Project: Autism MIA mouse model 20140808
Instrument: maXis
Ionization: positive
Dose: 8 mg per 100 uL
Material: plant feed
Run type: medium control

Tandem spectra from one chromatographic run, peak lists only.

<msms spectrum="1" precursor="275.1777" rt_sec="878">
<masses>147.046 167.894 179.124 180.955 185.925 191.039 203.118 212.920 214.920 216.940 218.086 228.055 228.163 234.952 246.945 249.961 251.091 263.120</masses>
<heights>0.50 0.35 0.35 0.36 0.34 0.34 0.50 0.54 0.33 0.67 0.40 0.38 0.33 1.00 0.33 0.38 0.35 0.35</heights>
</msms>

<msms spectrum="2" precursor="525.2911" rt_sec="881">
<masses>146.062 159.000 204.096 260.057 263.126 300.025 311.109 331.126 351.980 389.129 435.079 442.073 442.144 457.741 508.026 522.194 523.194 525.287</masses>
<heights>0.05 0.05 0.04 0.07 0.05 0.04 0.06 0.04 0.04 0.04 0.05 0.05 0.07 0.06 0.05 0.07 0.11 1.00</heights>
</msms>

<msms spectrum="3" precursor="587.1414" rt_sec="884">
<masses>161.103 167.068 248.096 249.090 427.163 430.062 456.904 460.221 474.124 484.146 529.809 536.942 540.645 547.176 559.156 559.255 585.318 587.135</masses>
<heights>0.29 0.22 0.41 0.25 0.61 0.22 0.23 0.40 0.23 0.22 0.22 0.23 0.23 0.29 0.27 0.22 0.22 1.00</heights>
</msms>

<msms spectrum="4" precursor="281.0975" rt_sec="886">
<masses>133.029 133.102 138.027 145.969 151.035 152.080 153.107 153.124 177.059 189.988 205.049 206.024 230.941 233.123 242.056 247.276 248.068 260.073</masses>
<heights>0.77 1.00 0.83 1.00 0.83 0.88 0.77 0.77 0.78 0.86 0.94 0.85 0.85 0.95 0.82 0.77 0.80 0.89</heights>
</msms>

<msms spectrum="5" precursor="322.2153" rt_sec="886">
<masses>147.044 178.064 222.108 230.041 235.180 242.034 266.052 272.044 274.997 279.046 292.807 294.081 298.958 302.106 304.011 305.183 320.204 320.293</masses>
<heights>1.00 0.64 0.74 0.75 0.78 0.71 0.65 0.71 0.65 0.66 0.72 0.65 0.67 0.75 0.82 0.98 0.72 0.65</heights>
</msms>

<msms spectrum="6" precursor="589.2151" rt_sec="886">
<masses>116.071 146.057 204.093 255.242 288.035 327.110 427.158 435.086 439.043 460.149 464.143 510.180 512.163 514.159 528.020 586.258 587.133 589.211</masses>
<heights>0.33 0.44 0.34 0.30 0.36 0.30 0.60 0.38 0.31 0.30 0.38 0.33 0.30 0.32 0.34 0.41 0.79 1.00</heights>
</msms>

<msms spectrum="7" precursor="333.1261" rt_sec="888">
<masses>147.045 197.020 229.068 248.936 255.068 263.885 273.038 281.113 292.049 304.060 310.019 312.109 312.700 315.778 316.783 316.861 317.096 333.122</masses>
<heights>0.17 0.19 0.21 0.18 0.27 0.19 0.26 0.21 0.22 0.17 0.18 0.21 0.18 0.17 0.19 0.22 0.28 1.00</heights>
</msms>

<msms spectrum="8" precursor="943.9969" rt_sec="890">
<masses>132.987 270.098 286.144 370.088 441.116 504.124 621.200 696.895 714.229 717.172 753.352 765.248 813.515 879.111 882.854 921.891 941.011 943.984</masses>
<heights>0.23 0.22 0.31 0.22 0.29 0.22 0.24 0.27 0.31 0.24 0.23 0.29 0.29 0.22 0.25 0.23 0.24 1.00</heights>
</msms>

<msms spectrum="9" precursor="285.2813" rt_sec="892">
<masses>109.076 139.114 149.134 163.046 165.040 191.083 208.940 212.950 241.039 249.052 254.040 260.917 261.917 265.078 266.118 270.916 283.157 285.277</masses>
<heights>0.49 0.55 0.54 0.54 0.57 0.46 0.46 0.56 0.52 0.50 0.48 0.55 0.67 0.51 0.53 0.56 0.50 1.00</heights>
</msms>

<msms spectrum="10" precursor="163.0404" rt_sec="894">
<masses>89.969 97.956 106.965 117.032 119.051 124.974 133.962 133.981 134.940 135.055 137.057 139.034 142.028 142.983 144.050 149.042 153.055 163.039</masses>
<heights>0.37 0.64 0.41 0.57 0.41 0.39 0.38 0.38 0.36 0.39 0.36 0.45 0.34 1.00 0.41 0.37 0.43 0.53</heights>
</msms>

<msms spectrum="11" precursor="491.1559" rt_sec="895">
<masses>147.045 164.109 185.107 186.066 204.104 205.048 216.076 246.198 283.140 334.111 396.820 400.862 448.120 456.670 464.905 477.803 489.181 491.152</masses>
<heights>0.50 0.46 0.48 0.51 1.00 0.59 0.51 0.53 0.45 0.81 0.49 0.45 0.45 0.48 0.50 0.53 0.52 0.88</heights>
</msms>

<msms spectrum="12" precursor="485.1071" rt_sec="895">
<masses>161.018 167.068 177.054 185.061 232.928 245.060 302.059 332.858 343.074 395.144 410.705 428.842 443.991 447.152 457.661 464.881 467.155 485.102</masses>
<heights>0.28 0.25 0.31 0.26 0.26 0.25 0.28 0.29 0.31 0.30 0.27 0.30 0.26 0.25 0.25 0.31 0.26 1.00</heights>
</msms>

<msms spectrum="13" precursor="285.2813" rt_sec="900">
<masses>112.921 146.060 188.071 212.924 215.923 224.889 233.985 236.034 254.043 261.943 263.048 266.050 267.113 269.918 271.058 274.074 275.050 281.006</masses>
<heights>0.37 0.42 0.55 0.39 0.36 0.36 0.63 0.67 1.00 0.36 0.66 0.37 0.36 0.39 0.37 0.37 0.37 0.37</heights>
</msms>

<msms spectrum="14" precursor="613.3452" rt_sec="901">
<masses>50.907 137.055 167.086 245.079 367.007 373.186 378.082 417.151 455.332 460.716 534.176 543.122 545.507 559.156 571.741 596.656 607.181 613.339</masses>
<heights>0.09 0.07 0.07 0.07 0.07 0.08 0.07 0.07 0.07 0.07 0.07 0.07 0.08 0.07 0.08 0.08 0.08 1.00</heights>
</msms>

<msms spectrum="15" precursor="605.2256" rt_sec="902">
<masses>138.093 330.182 344.859 368.888 370.081 375.044 382.095 434.039 455.722 461.981 527.686 548.167 559.362 567.317 579.112 603.171 603.315 605.220</masses>
<heights>0.46 0.39 0.46 0.45 0.39 0.40 0.45 0.46 0.46 0.40 0.55 0.40 0.43 0.40 0.41 0.53 0.51 1.00</heights>
</msms>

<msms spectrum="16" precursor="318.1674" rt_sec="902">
<masses>109.101 118.120 132.101 150.063 152.146 154.881 174.856 186.102 188.072 194.086 213.990 255.065 261.010 272.089 300.963 308.067 315.262 318.167</masses>
<heights>0.29 0.24 0.29 0.24 0.23 0.23 0.24 0.26 0.40 0.24 0.23 0.23 0.23 0.29 0.23 0.22 0.22 1.00</heights>
</msms>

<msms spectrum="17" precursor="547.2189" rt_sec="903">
<masses>184.080 187.000 208.096 255.063 278.017 294.027 299.192 313.002 357.022 399.135 501.072 501.150 505.121 519.084 520.104 522.132 545.169 547.214</masses>
<heights>0.20 0.19 0.21 0.71 0.20 0.23 0.20 0.21 0.28 0.27 0.28 0.20 0.20 0.31 0.23 0.20 0.25 1.00</heights>
</msms>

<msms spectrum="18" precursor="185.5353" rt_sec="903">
<masses>86.095 115.971 117.947 119.975 124.973 127.050 133.980 143.995 148.195 156.943 156.974 160.022 160.078 163.959 164.966 174.019 177.011 183.032</masses>
<heights>0.38 0.39 0.30 0.31 0.28 0.34 1.00 0.30 0.28 0.28 0.37 0.31 0.30 0.31 0.41 0.30 0.29 0.37</heights>
</msms>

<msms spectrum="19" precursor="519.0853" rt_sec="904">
<masses>203.134 210.080 255.066 311.014 312.041 318.115 329.032 339.019 339.257 357.023 361.061 477.156 501.074 504.236 508.004 509.996 517.234 519.087</masses>
<heights>0.46 0.45 0.57 0.54 0.45 0.58 0.50 0.57 0.50 0.87 1.00 0.49 0.70 0.46 0.46 0.67 0.49 0.54</heights>
</msms>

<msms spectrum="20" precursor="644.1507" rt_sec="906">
<masses>193.090 211.122 255.068 274.041 275.070 283.044 284.046 401.074 402.109 417.130 439.097 484.141 521.182 556.155 563.115 563.621 611.335 644.143</masses>
<heights>0.22 0.23 0.27 0.91 0.22 1.00 0.22 0.26 0.22 0.33 0.38 0.23 0.24 0.24 0.56 0.38 0.24 0.73</heights>
</msms>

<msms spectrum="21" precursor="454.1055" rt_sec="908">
<masses>207.067 255.064 270.056 274.038 283.043 285.073 286.085 289.041 308.166 329.032 355.061 364.069 370.062 372.077 373.082 374.144 431.115 434.852</masses>
<heights>0.37 0.90 0.22 1.00 0.41 0.33 0.32 0.66 0.24 0.29 0.48 0.23 0.23 0.30 0.25 0.25 0.28 0.25</heights>
</msms>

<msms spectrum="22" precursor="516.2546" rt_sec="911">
<masses>127.039 147.045 204.099 276.084 285.082 301.163 311.025 312.008 316.160 318.083 333.083 339.017 421.213 427.094 431.334 432.839 483.109 504.535</masses>
<heights>0.27 1.00 0.60 0.29 0.38 0.45 0.29 0.40 0.29 0.34 0.32 0.75 0.35 0.33 0.29 0.30 0.28 0.32</heights>
</msms>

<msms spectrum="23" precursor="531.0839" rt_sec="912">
<masses>132.110 161.060 204.998 207.062 285.073 337.099 359.042 368.155 373.095 387.032 419.825 428.097 434.765 464.083 485.079 492.838 521.028 531.079</masses>
<heights>0.43 0.45 0.50 0.52 0.59 0.43 0.84 0.43 0.45 0.57 0.44 0.46 0.44 0.43 0.54 0.54 0.52 1.00</heights>
</msms>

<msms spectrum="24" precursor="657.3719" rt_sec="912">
<masses>162.058 183.068 205.106 224.104 232.079 234.296 273.078 340.078 375.010 481.978 483.805 517.774 546.623 567.663 588.397 594.210 605.649 642.160</masses>
<heights>0.74 1.00 0.60 0.58 0.60 0.52 0.56 0.54 0.58 0.54 0.64 0.66 0.57 0.55 0.62 0.56 0.65 0.53</heights>
</msms>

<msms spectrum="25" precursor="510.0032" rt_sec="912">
<masses>101.931 139.015 172.061 239.177 254.040 255.249 270.056 305.132 307.116 335.014 349.950 389.938 434.475 436.118 444.155 451.275 463.920 478.143</masses>
<heights>0.85 0.75 0.88 0.85 1.00 0.82 0.83 0.78 0.83 0.78 0.79 0.79 0.78 0.82 0.85 0.78 0.79 0.79</heights>
</msms>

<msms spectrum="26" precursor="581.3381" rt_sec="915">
<masses>177.057 191.072 192.072 196.061 248.131 249.106 270.943 435.298 479.109 479.170 486.109 492.135 492.541 499.127 523.101 576.531 578.850 581.334</masses>
<heights>0.36 0.44 0.36 0.36 0.41 0.38 0.38 0.66 0.38 0.36 0.38 0.37 0.38 0.39 0.37 0.36 0.42 1.00</heights>
</msms>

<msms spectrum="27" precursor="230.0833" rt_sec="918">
<masses>98.975 113.985 158.927 159.003 166.113 168.043 175.037 175.111 178.055 180.038 182.961 186.981 191.939 201.942 201.964 207.046 219.047 230.081</masses>
<heights>0.44 0.44 0.75 0.42 0.46 0.54 0.51 0.55 0.46 0.58 0.42 0.53 1.00 0.45 0.53 0.53 0.64 0.75</heights>
</msms>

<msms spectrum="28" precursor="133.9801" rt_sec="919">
<masses>88.953 115.964 116.927 133.980</masses>
<heights>0.31 0.20 0.12 1.00</heights>
</msms>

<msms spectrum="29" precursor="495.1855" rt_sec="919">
<masses>130.081 149.056 156.094 189.092 199.061 204.100 211.065 219.077 225.110 293.042 293.181 306.060 311.073 350.204 369.029 378.055 493.427 495.185</masses>
<heights>0.42 0.41 0.26 0.28 0.33 0.77 0.41 0.31 0.43 0.28 0.26 0.26 0.27 0.32 0.26 0.27 0.41 1.00</heights>
</msms>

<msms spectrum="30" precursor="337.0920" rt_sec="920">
<masses>130.065 147.050 158.996 173.083 177.005 187.017 194.996 197.081 201.059 221.089 235.189 261.081 276.911 287.053 296.919 323.111 331.054 337.089</masses>
<heights>0.33 0.20 0.28 0.21 0.55 0.20 0.25 0.24 0.21 0.20 0.23 0.27 0.36 0.25 0.24 0.23 0.22 1.00</heights>
</msms>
